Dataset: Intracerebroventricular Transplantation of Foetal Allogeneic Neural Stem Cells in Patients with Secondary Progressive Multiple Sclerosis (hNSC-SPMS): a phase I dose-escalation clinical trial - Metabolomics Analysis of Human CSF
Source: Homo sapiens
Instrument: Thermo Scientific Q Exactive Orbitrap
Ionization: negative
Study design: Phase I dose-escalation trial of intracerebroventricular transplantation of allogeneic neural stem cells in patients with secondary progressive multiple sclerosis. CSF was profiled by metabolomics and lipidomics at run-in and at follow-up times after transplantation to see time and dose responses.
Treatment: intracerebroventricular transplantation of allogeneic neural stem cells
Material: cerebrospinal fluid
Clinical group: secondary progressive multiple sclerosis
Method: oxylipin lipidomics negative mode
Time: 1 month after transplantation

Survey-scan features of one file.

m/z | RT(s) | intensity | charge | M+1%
323.2205 | 302 | 4.3e4 | - | -
634.3342 | 302 | 3.2e4 | - | -
208.9757 | 302 | 2.8e4 | - | -
506.3250 | 302 | 2.4e4 | - | -
313.1646 | 302 | 2.1e4 | - | -
243.1964 | 302 | 2.0e4 | - | -
556.3175 | 302 | 1.9e4 | - | -
653.4065 | 302 | 8.9e4 | 1 | 44
451.0583 | 302 | 4.2e4 | - | -
316.9480 | 302 | 3.7e4 | - | -
511.0985 | 302 | 3.3e4 | - | -
432.0330 | 302 | 3.0e4 | - | -
674.1291 | 302 | 3.0e4 | - | -
486.0383 | 302 | 2.7e4 | - | -
611.1332 | 302 | 2.5e4 | - | -
701.1654 | 302 | 2.0e4 | - | -
487.0353 | 302 | 2.0e4 | - | -
647.1097 | 302 | 2.1e5 | 1 | 67
613.0751 | 302 | 8.1e4 | 1 | 44
307.0472 | 302 | 5.6e4 | - | -
429.2858 | 302 | 3.5e4 | - | -
425.2581 | 302 | 3.2e4 | - | -
159.0085 | 302 | 3.1e4 | - | -
291.0160 | 302 | 2.9e4 | - | -
233.0280 | 302 | 2.9e4 | - | -
356.1868 | 302 | 2.2e4 | - | -
510.1009 | 303 | 4.7e4 | - | -
569.0676 | 303 | 1.2e5 | 1 | 51
433.0118 | 303 | 5.0e4 | 1 | 41
559.0387 | 303 | 4.9e4 | 1 | 52
451.0227 | 303 | 2.7e4 | - | -
342.2650 | 304 | 2.5e4 | - | -
222.6790 | 304 | 3.8e4 | - | -
508.0309 | 304 | 3.3e4 | - | -
238.6720 | 304 | 2.6e4 | - | -
185.0812 | 304 | 2.1e4 | - | -
553.0363 | 304 | 2.1e4 | - | -
311.0628 | 304 | 2.0e4 | - | -
483.0407 | 305 | 1.3e5 | 1 | 38
537.0957 | 305 | 5.4e4 | 1 | 45
502.3754 | 305 | 3.8e4 | - | -
531.3173 | 305 | 7.8e4 | - | -
598.0814 | 306 | 5.4e4 | - | -
701.0752 | 306 | 5.3e4 | - | -
615.1096 | 306 | 2.3e4 | - | -
734.0653 | 306 | 2.2e4 | - | -
537.0772 | 306 | 2.1e4 | - | -
276.9685 | 306 | 2.0e4 | - | -
623.1260 | 306 | 5.8e4 | 1 | 50
564.3441 | 306 | 5.7e4 | - | -
389.0588 | 306 | 2.9e4 | - | -
642.0169 | 306 | 2.7e4 | - | -
638.1262 | 306 | 2.6e4 | - | -
513.0589 | 306 | 2.4e4 | - | -
563.0360 | 306 | 2.3e4 | - | -
629.1256 | 306 | 2.9e5 | 1 | 53
539.0934 | 306 | 2.2e5 | 1 | 49
671.1001 | 306 | 1.8e5 | 1 | 67
350.9698 | 306 | 1.6e5 | 1 | 25
507.0020 | 306 | 9.9e4 | 1 | 39
393.0167 | 306 | 8.7e4 | 1 | 25
653.0865 | 306 | 7.9e4 | 1 | 53
581.0479 | 306 | 7.2e4 | 1 | 59
306.9610 | 306 | 6.9e4 | - | -
561.0570 | 306 | 5.9e4 | 1 | 46
527.0208 | 306 | 5.2e4 | - | -
589.0702 | 306 | 4.1e4 | - | -
233.9239 | 306 | 3.9e4 | - | -
639.1274 | 306 | 2.7e4 | - | -
449.3125 | 306 | 2.6e4 | - | -
471.0244 | 306 | 2.5e4 | - | -
624.1091 | 306 | 2.5e4 | - | -
342.9596 | 306 | 2.2e4 | - | -
234.9213 | 306 | 2.1e4 | - | -
453.0365 | 307 | 2.8e5 | 1 | 19
347.0112 | 307 | 2.4e5 | 1 | 20
232.9244 | 307 | 1.9e5 | - | -
645.0661 | 307 | 1.6e5 | 1 | 59
602.0891 | 307 | 1.5e5 | 1 | 41
418.9591 | 307 | 1.5e5 | 1 | 39
465.0560 | 307 | 1.3e5 | 1 | 34
274.9718 | 307 | 1.3e5 | - | -
699.0765 | 307 | 1.2e5 | 1 | 58
667.0482 | 307 | 1.1e5 | 1 | 59
305.9634 | 307 | 1.1e5 | - | -
731.0669 | 307 | 1.0e5 | 1 | 54
491.0903 | 307 | 9.3e4 | 1 | 36
643.1414 | 307 | 6.0e4 | 1 | 42
539.0124 | 307 | 4.2e4 | - | -
641.0171 | 307 | 3.7e4 | - | -
525.0427 | 307 | 3.3e4 | - | -
713.0532 | 307 | 2.8e4 | 1 | 59
275.9711 | 307 | 2.6e4 | - | -
590.0706 | 307 | 2.6e4 | - | -
147.0652 | 307 | 2.5e4 | - | -
643.0578 | 307 | 2.5e4 | 1 | 48
320.9770 | 307 | 2.4e4 | - | -
522.3256 | 307 | 2.1e4 | - | -
635.0372 | 307 | 2.0e5 | 1 | 48
315.0580 | 307 | 1.4e5 | - | -
659.0272 | 307 | 1.4e5 | 1 | 56
701.4276 | 307 | 9.9e4 | 1 | 54
647.1089 | 307 | 8.1e4 | - | -
627.1092 | 307 | 6.0e4 | 1 | 47
725.3231 | 307 | 5.7e4 | 1 | 39
648.1100 | 307 | 5.6e4 | - | -
698.2865 | 307 | 4.3e4 | - | -
533.0050 | 307 | 3.6e4 | - | -
576.9986 | 307 | 3.4e4 | - | -
611.1335 | 307 | 3.0e4 | - | -
643.0156 | 307 | 2.9e4 | - | -
701.1646 | 307 | 2.9e4 | - | -
317.0186 | 307 | 2.9e4 | - | -
702.0745 | 307 | 2.8e4 | - | -
490.9983 | 307 | 2.5e4 | - | -
606.9998 | 307 | 2.3e4 | - | -
739.3393 | 307 | 2.2e4 | - | -
662.0562 | 307 | 2.2e4 | - | -
478.2937 | 307 | 2.2e4 | - | -
649.1075 | 307 | 6.9e4 | - | -
223.3755 | 307 | 5.0e4 | - | -
691.3981 | 307 | 3.7e4 | - | -
662.0254 | 307 | 3.5e4 | - | -
165.2612 | 307 | 3.4e4 | - | -
239.4454 | 307 | 3.3e4 | - | -
222.6830 | 307 | 3.1e4 | - | -
689.0919 | 307 | 3.0e4 | - | -
316.0574 | 307 | 3.0e4 | - | -
317.0545 | 307 | 2.2e4 | - | -
164.8205 | 307 | 2.1e4 | - | -
759.0437 | 307 | 2.1e4 | - | -
447.0813 | 308 | 2.3e4 | - | -
373.0630 | 308 | 1.3e5 | 1 | 22
333.1381 | 309 | 8.4e4 | 1 | 16
369.1410 | 309 | 8.3e4 | 1 | 27
495.0676 | 309 | 5.0e4 | - | -
415.1466 | 309 | 3.4e4 | - | -
581.2406 | 309 | 2.5e4 | - | -
583.2564 | 309 | 1.8e5 | 1 | 38
605.2383 | 309 | 2.9e4 | - | -
257.2122 | 309 | 2.5e4 | - | -
505.3021 | 309 | 2.0e4 | - | -
613.0756 | 310 | 6.2e4 | 1 | 57
553.0365 | 310 | 3.1e4 | 1 | 40
431.1235 | 311 | 4.5e4 | 1 | 35
573.0907 | 311 | 3.7e4 | - | -
597.0812 | 312 | 2.1e5 | 1 | 56
271.2280 | 312 | 7.6e4 | 1 | 22
643.0865 | 312 | 7.3e4 | 1 | 56
633.0576 | 312 | 3.7e4 | 1 | 36
477.3697 | 312 | 2.4e4 | - | -
451.0227 | 312 | 2.4e4 | - | -
559.0388 | 312 | 5.1e4 | 1 | 50
433.0113 | 312 | 4.8e4 | 1 | 34
569.0674 | 312 | 4.1e4 | 1 | 44
351.2214 | 312 | 2.3e4 | - | -
531.3176 | 313 | 7.0e4 | 1 | 32
733.1373 | 313 | 1.4e5 | 1 | 67
723.1084 | 313 | 3.8e4 | 1 | 55
353.2158 | 313 | 2.0e4 | - | -
575.0880 | 315 | 5.3e4 | - | -
574.0911 | 315 | 3.6e4 | - | -
520.1040 | 315 | 2.8e4 | - | -
685.4168 | 315 | 2.3e4 | - | -
239.6699 | 316 | 1.6e5 | - | -
164.8178 | 316 | 1.6e5 | - | -
223.6767 | 317 | 1.4e5 | - | -
224.6718 | 317 | 1.2e5 | - | -
321.2098 | 317 | 2.3e5 | - | -
598.1304 | 317 | 1.4e5 | - | -
240.6648 | 317 | 1.1e5 | - | -
381.0536 | 317 | 8.6e4 | - | -
301.0409 | 317 | 2.6e5 | - | -
136.0467 | 317 | 2.2e5 | - | -
167.0191 | 317 | 1.5e5 | - | -
242.0385 | 317 | 1.1e5 | - | -
150.9877 | 317 | 1.1e5 | - | -
639.1821 | 317 | 1.1e5 | - | -
118.9611 | 317 | 1.0e5 | - | -
311.0992 | 317 | 8.2e4 | - | -
152.0049 | 317 | 6.4e4 | - | -
221.0485 | 318 | 1.6e5 | - | -
133.0678 | 318 | 1.5e5 | - | -
282.9943 | 318 | 1.1e5 | - | -
659.0274 | 318 | 1.0e5 | - | -
158.9776 | 318 | 9.1e4 | - | -
156.9799 | 318 | 5.6e4 | - | -
140.0705 | 318 | 8.2e4 | - | -
391.0191 | 318 | 2.0e5 | - | -
599.1142 | 318 | 1.4e5 | - | -
607.4699 | 318 | 8.0e4 | - | -
297.5814 | 319 | 1.1e5 | - | -
509.0636 | 319 | 2.9e5 | 1 | 47
312.5064 | 319 | 2.3e5 | - | -
165.2609 | 319 | 2.1e5 | - | -
531.0460 | 319 | 1.3e5 | 1 | 45
433.0664 | 319 | 1.2e5 | - | -
449.3120 | 319 | 1.2e5 | - | -
164.8206 | 319 | 1.1e5 | - | -
238.9585 | 319 | 9.6e4 | - | -
582.6048 | 319 | 9.1e4 | - | -
171.0265 | 319 | 8.9e4 | - | -
224.6757 | 319 | 8.1e4 | - | -
148.8186 | 319 | 6.7e4 | - | -
304.9645 | 319 | 5.5e4 | - | -
717.4449 | 319 | 5.0e4 | - | -
730.1785 | 319 | 4.4e4 | - | -
495.0486 | 319 | 1.1e5 | - | -
731.0674 | 319 | 7.6e4 | - | -
640.1830 | 319 | 4.8e4 | - | -
567.0883 | 320 | 2.9e5 | 1 | 51
377.0035 | 320 | 1.2e5 | - | -
656.1600 | 320 | 1.2e5 | - | -
150.0662 | 320 | 8.4e4 | - | -
419.0506 | 320 | 6.6e4 | - | -
126.0548 | 320 | 5.6e4 | - | -
433.0110 | 320 | 1.2e5 | - | -
109.0393 | 320 | 7.7e4 | - | -
123.0551 | 320 | 6.6e4 | - | -
284.0852 | 320 | 5.8e4 | - | -
651.0864 | 320 | 5.3e4 | - | -
115.0387 | 320 | 4.6e4 | - | -
157.0972 | 320 | 2.9e4 | - | -
595.1010 | 320 | 1.4e5 | 1 | 39
451.0228 | 320 | 9.7e4 | - | -
508.0302 | 320 | 4.6e4 | - | -
131.0701 | 320 | 3.5e4 | - | -
606.3780 | 320 | 3.4e4 | - | -
141.0658 | 320 | 3.3e4 | - | -
164.0820 | 321 | 3.0e4 | - | -
105.0444 | 321 | 1.9e4 | - | -
317.1062 | 321 | 5.1e4 | - | -
437.0792 | 321 | 4.1e4 | - | -
301.0054 | 321 | 4.1e4 | - | -
180.9722 | 321 | 4.1e4 | - | -
134.0347 | 321 | 2.7e4 | - | -
124.0503 | 321 | 2.3e4 | - | -
300.0253 | 321 | 2.7e5 | - | -
301.0231 | 321 | 2.0e5 | - | -
323.2207 | 321 | 3.7e4 | - | -
131.0337 | 321 | 2.4e4 | - | -
432.0324 | 322 | 7.0e4 | - | -
729.1786 | 322 | 5.8e4 | - | -
557.0589 | 322 | 4.9e4 | 1 | 46
433.0290 | 322 | 3.8e4 | - | -
302.0227 | 322 | 2.9e4 | - | -
103.0386 | 322 | 7.8e4 | - | -
121.0282 | 322 | 3.6e4 | - | -
158.8921 | 322 | 2.1e4 | - | -
201.0375 | 322 | 2.3e4 | - | -
509.0641 | 323 | 3.0e5 | 1 | 40
373.0630 | 323 | 1.7e5 | - | -
589.0866 | 323 | 1.6e5 | 1 | 45
391.0194 | 323 | 1.4e5 | 1 | 30
524.0808 | 323 | 9.6e4 | 1 | 35
433.0663 | 323 | 9.3e4 | 1 | 22
553.1091 | 323 | 8.9e4 | 1 | 47
467.0522 | 323 | 6.0e4 | - | -
643.1410 | 323 | 5.6e4 | 1 | 40
318.9800 | 323 | 4.1e4 | - | -
576.9970 | 323 | 3.0e4 | 1 | 54
536.0988 | 323 | 2.8e4 | - | -
703.0243 | 323 | 2.7e4 | 1 | 71
361.0268 | 323 | 2.7e4 | - | -
616.1044 | 323 | 2.5e4 | - | -
667.0481 | 324 | 2.5e5 | 1 | 53
418.9585 | 324 | 1.6e5 | 1 | 34
531.0462 | 324 | 1.2e5 | 1 | 45
527.0202 | 324 | 4.6e4 | - | -
735.0353 | 324 | 4.5e4 | 1 | 50
437.0248 | 324 | 4.3e4 | - | -
453.1625 | 324 | 4.2e4 | - | -
535.0980 | 324 | 3.8e4 | - | -
259.1187 | 324 | 2.4e4 | - | -
689.0305 | 324 | 2.4e4 | - | -
683.0928 | 324 | 2.3e4 | - | -
537.0961 | 324 | 2.0e4 | - | -
657.0189 | 324 | 2.0e4 | - | -
713.0531 | 324 | 1.0e5 | 1 | 55
689.0924 | 324 | 8.8e4 | 1 | 56
759.0435 | 324 | 7.8e4 | 1 | 72
239.4484 | 324 | 4.5e4 | - | -
662.0557 | 324 | 4.1e4 | 1 | 68
703.1080 | 324 | 2.3e4 | - | -
659.0821 | 325 | 2.3e4 | - | -
439.2830 | 325 | 5.9e4 | - | -
271.2280 | 326 | 1.2e5 | 1 | 20
569.0675 | 326 | 3.2e4 | - | -
774.0957 | 326 | 2.4e4 | - | -
676.1082 | 326 | 2.0e4 | - | -
433.0112 | 326 | 1.8e5 | 1 | 35
649.0889 | 326 | 1.4e5 | 1 | 53
451.0227 | 326 | 1.3e5 | 1 | 36
493.0697 | 326 | 1.2e5 | 1 | 38
591.0496 | 326 | 5.0e4 | 1 | 51
527.0562 | 326 | 4.9e4 | 1 | 27
773.0950 | 326 | 2.8e4 | - | -
655.0682 | 326 | 2.2e4 | - | -
595.1016 | 327 | 2.4e5 | 1 | 49
505.0511 | 327 | 5.9e4 | 1 | 39
659.4014 | 327 | 3.8e4 | 1 | 43
573.0900 | 327 | 3.0e4 | 1 | 55
369.3009 | 327 | 2.5e4 | - | -
537.1141 | 327 | 3.0e4 | - | -
227.2013 | 328 | 1.2e5 | 1 | 19
489.2779 | 328 | 6.0e4 | 1 | 25
295.1892 | 328 | 5.8e4 | - | -
654.4591 | 328 | 2.1e4 | 1 | 42
649.0354 | 329 | 9.4e4 | 1 | 65
641.1073 | 329 | 4.7e4 | 1 | 53
146.9819 | 329 | 4.0e4 | - | -
653.0861 | 329 | 2.7e4 | 1 | 68
490.9960 | 329 | 2.1e5 | 1 | 43
739.0876 | 329 | 1.7e5 | 1 | 59
717.1053 | 329 | 1.1e5 | 1 | 58
224.0320 | 329 | 1.1e5 | - | -
734.0958 | 329 | 8.2e4 | 1 | 64
233.0279 | 329 | 5.2e4 | - | -
307.0471 | 329 | 4.9e4 | - | -
159.0085 | 329 | 4.7e4 | - | -
761.1326 | 329 | 4.4e4 | 1 | 69
755.1330 | 329 | 3.5e4 | 1 | 63
291.0160 | 329 | 2.1e4 | - | -
721.1288 | 329 | 1.9e5 | 1 | 63
597.0800 | 329 | 4.4e4 | - | -
223.3743 | 329 | 2.9e4 | - | -
685.4177 | 329 | 2.3e4 | 1 | 54
433.3323 | 329 | 2.3e4 | - | -
568.3622 | 330 | 8.0e4 | 1 | 30
748.1475 | 330 | 2.4e4 | 1 | 59
691.4278 | 330 | 4.5e4 | 1 | 54
343.0527 | 330 | 2.7e4 | - | -
327.2330 | 331 | 2.3e5 | 1 | 25
374.0630 | 331 | 6.3e4 | - | -
395.2202 | 331 | 3.2e4 | - | -
269.0339 | 331 | 2.3e4 | - | -
283.2643 | 331 | 1.6e5 | 1 | 19
659.0271 | 331 | 1.5e5 | 1 | 56
731.0669 | 331 | 9.9e4 | - | -
732.0669 | 331 | 7.8e4 | 1 | 68
323.2205 | 331 | 6.7e4 | 1 | 17
585.5101 | 331 | 5.6e4 | - | -
457.3174 | 331 | 5.2e4 | - | -
299.2590 | 331 | 4.2e4 | - | -
474.1920 | 331 | 3.9e4 | - | -
643.0855 | 331 | 3.9e4 | 1 | 55
429.1951 | 331 | 2.7e4 | - | -
226.0066 | 331 | 2.6e4 | - | -
475.1601 | 331 | 2.4e4 | - | -
470.1978 | 331 | 2.3e4 | - | -
439.1527 | 331 | 2.2e4 | - | -
473.1600 | 331 | 2.1e4 | - | -
297.2437 | 332 | 7.0e4 | 1 | 20
717.4439 | 332 | 3.4e4 | - | -
116.9196 | 332 | 3.3e4 | - | -
351.2516 | 332 | 3.1e4 | - | -
146.9223 | 332 | 2.5e4 | - | -
352.2858 | 332 | 2.2e4 | - | -
443.3014 | 332 | 2.0e4 | - | -
613.0761 | 332 | 2.6e5 | 1 | 53
649.0549 | 332 | 5.9e4 | - | -
655.0682 | 332 | 5.4e4 | - | -
659.0822 | 332 | 3.2e4 | - | -
358.9934 | 332 | 2.2e4 | - | -
657.0692 | 332 | 2.0e4 | - | -
431.0326 | 333 | 1.6e5 | - | -
497.0929 | 333 | 1.3e5 | 1 | 40
282.9949 | 333 | 1.0e5 | - | -
433.0298 | 333 | 4.1e4 | - | -
651.0519 | 333 | 3.9e4 | 1 | 47
739.0876 | 334 | 1.8e5 | 1 | 64
557.0596 | 334 | 1.8e5 | 1 | 47
649.0356 | 334 | 8.3e4 | 1 | 66
723.1277 | 334 | 7.5e4 | 1 | 54
561.0543 | 334 | 3.4e4 | - | -
740.1215 | 334 | 2.8e4 | - | -
388.0972 | 334 | 2.8e4 | - | -
458.3204 | 334 | 2.4e4 | - | -
654.0903 | 334 | 2.1e4 | - | -
761.1326 | 334 | 2.7e5 | 1 | 71
734.0960 | 334 | 1.7e5 | 1 | 44
240.0637 | 334 | 1.0e5 | - | -
785.0927 | 334 | 9.4e4 | 1 | 70
611.1149 | 334 | 6.5e4 | 1 | 45
775.1473 | 334 | 6.3e4 | 1 | 55
755.1330 | 334 | 5.3e4 | 1 | 62
641.1070 | 334 | 4.6e4 | - | -
163.0605 | 334 | 3.8e4 | - | -
525.0790 | 334 | 3.8e4 | - | -
759.1148 | 334 | 3.7e4 | 1 | 77
642.1088 | 334 | 3.1e4 | 1 | 62
775.1842 | 334 | 2.9e4 | 1 | 67
627.0556 | 334 | 2.8e4 | 1 | 65
747.1191 | 334 | 2.5e4 | - | -
741.1208 | 334 | 2.4e4 | - | -
589.0701 | 334 | 2.3e4 | - | -
565.0155 | 334 | 2.2e4 | - | -
770.1328 | 334 | 2.0e4 | - | -
223.3751 | 335 | 3.9e4 | - | -
165.2610 | 335 | 2.1e4 | - | -
